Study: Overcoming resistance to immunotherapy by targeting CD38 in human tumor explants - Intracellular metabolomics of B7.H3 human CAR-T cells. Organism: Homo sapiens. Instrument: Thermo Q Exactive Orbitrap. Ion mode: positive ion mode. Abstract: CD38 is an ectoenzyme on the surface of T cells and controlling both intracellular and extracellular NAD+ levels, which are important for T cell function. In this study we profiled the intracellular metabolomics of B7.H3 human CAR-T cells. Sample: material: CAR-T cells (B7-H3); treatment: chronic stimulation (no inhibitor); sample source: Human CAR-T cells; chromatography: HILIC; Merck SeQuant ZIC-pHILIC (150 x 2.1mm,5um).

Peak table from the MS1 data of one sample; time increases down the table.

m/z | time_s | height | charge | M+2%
269.186 | 125 | 3.8e5 | - | -
273.135 | 125 | 3.7e5 | - | -
450.322 | 125 | 2.6e5 | - | -
290.269 | 125 | 2.6e5 | - | -
229.157 | 125 | 2.4e5 | - | -
117.102 | 125 | 2.4e5 | - | -
193.144 | 127 | 2.2e6 | - | -
111.092 | 127 | 1.3e6 | - | -
222.124 | 127 | 1.3e6 | - | -
240.232 | 127 | 7.0e5 | - | -
229.109 | 127 | 6.9e5 | - | -
353.146 | 127 | 6.8e5 | - | -
312.146 | 127 | 4.5e5 | - | -
117.091 | 127 | 4.3e5 | - | -
210.170 | 127 | 4.2e5 | - | -
285.135 | 127 | 3.9e5 | - | -
196.119 | 127 | 3.6e5 | - | -
223.108 | 127 | 3.3e5 | - | -
432.312 | 127 | 3.2e5 | - | -
246.243 | 128 | 1.2e6 | - | -
103.087 | 128 | 1.1e6 | - | -
218.093 | 128 | 9.1e5 | - | -
327.202 | 128 | 6.2e5 | - | -
251.176 | 129 | 1.9e6 | 1 | -
156.139 | 129 | 1.8e6 | - | -
135.102 | 129 | 1.6e6 | - | -
250.132 | 129 | 1.0e6 | - | -
255.050 | 129 | 5.3e5 | - | -
174.077 | 129 | 5.2e5 | - | -
165.103 | 129 | 5.2e5 | - | -
283.175 | 130 | 2.3e6 | - | -
207.124 | 130 | 1.9e6 | - | -
233.125 | 130 | 1.7e6 | - | -
181.061 | 130 | 1.6e6 | - | -
212.165 | 130 | 1.2e6 | - | -
303.145 | 130 | 1.2e6 | - | -
261.135 | 130 | 1.0e6 | - | -
130.087 | 130 | 9.3e5 | - | -
315.264 | 130 | 8.5e5 | - | -
217.109 | 130 | 7.5e5 | - | -
255.107 | 130 | 7.3e5 | - | -
198.113 | 130 | 5.7e5 | - | -
453.344 | 130 | 4.8e5 | - | -
264.098 | 130 | 3.8e5 | - | -
348.118 | 130 | 3.6e5 | - | -
310.249 | 130 | 3.5e5 | - | -
204.077 | 130 | 3.4e5 | - | -
362.135 | 130 | 2.7e5 | - | -
392.288 | 130 | 2.7e5 | - | -
256.176 | 131 | 2.4e6 | - | -
151.087 | 131 | 2.0e6 | - | -
278.114 | 131 | 1.9e6 | - | -
340.176 | 131 | 1.8e6 | - | -
135.081 | 131 | 1.8e6 | - | -
338.099 | 131 | 1.6e6 | - | -
421.136 | 131 | 1.5e6 | 1 | -
269.113 | 131 | 1.5e6 | - | -
181.097 | 131 | 1.5e6 | - | -
260.134 | 131 | 1.4e6 | - | -
321.131 | 131 | 1.2e6 | - | -
251.103 | 131 | 1.1e6 | - | -
187.144 | 131 | 1.1e6 | - | -
324.119 | 131 | 1.0e6 | - | -
165.076 | 131 | 9.3e5 | - | -
155.118 | 131 | 9.2e5 | - | -
223.140 | 131 | 9.0e5 | - | -
359.099 | 131 | 8.5e5 | - | -
219.113 | 131 | 7.7e5 | - | -
323.088 | 131 | 7.7e5 | - | -
238.083 | 131 | 7.3e5 | - | -
305.157 | 131 | 7.2e5 | - | -
308.124 | 131 | 7.1e5 | - | -
304.093 | 131 | 6.9e5 | - | -
265.082 | 131 | 6.9e5 | - | -
218.103 | 131 | 6.8e5 | - | -
226.071 | 131 | 6.7e5 | - | -
249.087 | 131 | 6.7e5 | - | -
261.121 | 131 | 6.5e5 | - | -
240.143 | 131 | 6.5e5 | - | -
168.079 | 131 | 6.4e5 | - | -
260.103 | 131 | 6.3e5 | - | -
261.087 | 131 | 6.2e5 | - | -
161.092 | 131 | 6.2e5 | - | -
261.099 | 131 | 6.0e5 | - | -
435.152 | 131 | 5.8e5 | - | -
404.157 | 131 | 5.7e5 | - | -
274.151 | 131 | 5.7e5 | - | -
335.099 | 131 | 5.6e5 | - | -
240.098 | 131 | 5.3e5 | - | -
269.077 | 131 | 5.3e5 | - | -
268.093 | 131 | 5.2e5 | - | -
198.149 | 131 | 5.2e5 | - | -
221.092 | 131 | 4.9e5 | - | -
234.087 | 131 | 4.8e5 | - | -
184.170 | 131 | 4.8e5 | - | -
246.088 | 131 | 4.8e5 | - | -
195.114 | 131 | 4.8e5 | - | -
314.161 | 131 | 4.7e5 | - | -
291.145 | 131 | 4.6e5 | - | -
233.092 | 131 | 4.6e5 | - | -
